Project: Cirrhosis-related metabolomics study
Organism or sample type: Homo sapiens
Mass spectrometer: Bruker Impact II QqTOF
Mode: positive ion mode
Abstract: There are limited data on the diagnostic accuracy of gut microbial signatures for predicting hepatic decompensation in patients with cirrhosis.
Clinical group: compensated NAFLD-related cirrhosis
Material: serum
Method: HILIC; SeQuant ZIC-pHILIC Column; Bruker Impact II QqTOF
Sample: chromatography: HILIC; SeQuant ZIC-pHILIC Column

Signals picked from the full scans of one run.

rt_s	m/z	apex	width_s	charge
223	724.910	1.7e3	107	-
223	744.925	1.5e3	116	-
223	807.063	1.4e3	80	-
223	736.917	1.4e3	83	-
223	684.480	1.3e3	92	-
223	835.834	1.3e3	59	-
223	736.121	1.3e3	74	-
226	774.344	2.0e3	62	-
226	763.334	1.9e3	74	-
226	716.104	1.9e3	90	-
226	750.528	1.9e3	95	-
226	713.300	1.8e3	89	-
226	742.124	1.6e3	116	-
226	727.315	1.6e3	65	-
226	753.730	1.5e3	113	-
226	725.113	1.5e3	80	-
226	750.730	1.4e3	104	-
226	857.597	1.3e3	77	-
226	725.308	1.3e3	51	-
226	690.085	1.1e3	44	-
226	864.858	1.0e3	44	-
226	714.505	9.9e2	30	-
229	791.757	2.0e3	71	-
229	742.323	1.9e3	92	-
229	713.103	1.9e3	116	-
229	733.317	1.7e3	113	-
229	697.157	1.4e3	45	-
229	875.861	1.4e3	27	-
229	719.308	1.4e3	98	-
229	747.728	1.1e3	74	-
232	742.520	2.6e3	110	-
232	745.523	2.5e3	128	-
232	759.736	2.2e3	48	-
232	745.124	2.0e3	101	-
232	765.937	2.0e3	80	-
232	785.954	1.9e3	107	-
232	759.935	1.9e3	116	-
232	783.748	1.7e3	89	-
232	214.144	1.7e3	39	-
232	771.344	1.7e3	113	-
232	812.170	1.7e3	83	-
232	844.794	1.7e3	42	-
232	295.109	1.6e3	36	-
232	824.379	1.6e3	27	-
232	804.162	1.4e3	65	-
232	710.300	1.4e3	105	-
232	797.363	1.4e3	62	-
232	733.686	1.3e3	45	-
232	817.978	1.3e3	39	-
232	993.496	1.3e3	45	-
232	724.314	1.0e3	24	-
232	759.335	9.7e2	33	-
235	393.240	2.6e3	39	-
235	716.501	2.2e3	125	-
235	760.133	2.1e3	54	-
235	798.158	2.0e3	69	-
235	733.917	2.0e3	95	-
235	753.525	1.9e3	57	-
235	803.962	1.9e3	60	-
235	246.153	1.7e3	21	-
235	727.713	1.7e3	107	-
235	748.718	1.6e3	45	-
235	771.143	1.6e3	86	-
235	728.510	1.4e3	86	2
235	342.213	1.2e3	21	-
235	454.292	1.2e3	36	-
235	713.699	1.1e3	30	-
235	806.168	1.1e3	45	-
238	231.123	2.7e3	21	-
238	217.144	2.5e3	15	-
238	794.958	2.3e3	57	-
238	751.127	2.3e3	60	-
238	771.742	2.2e3	69	-
238	756.932	2.1e3	86	-
238	777.743	2.0e3	80	-
238	739.719	2.0e3	83	-
238	788.953	2.0e3	74	-
238	417.241	1.9e3	39	-
238	727.912	1.9e3	98	-
238	763.134	1.9e3	86	-
238	777.149	1.7e3	54	-
238	750.930	1.7e3	98	-
238	830.378	1.6e3	39	-
238	839.588	1.6e3	119	-
238	769.136	1.6e3	62	-
238	912.637	1.6e3	60	-
238	777.941	1.5e3	71	-
238	701.991	1.4e3	39	-
238	814.973	1.4e3	50	-
238	694.819	1.3e3	36	-
238	737.116	1.3e3	42	-
238	854.348	1.3e3	59	-
238	886.619	1.3e3	86	-
238	782.752	1.1e3	45	-
238	879.362	1.0e3	48	-
238	817.972	1.0e3	33	-
241	615.315	2.6e3	18	-
241	789.153	2.4e3	54	-
241	591.315	2.4e3	18	-
241	780.349	2.3e3	65	-
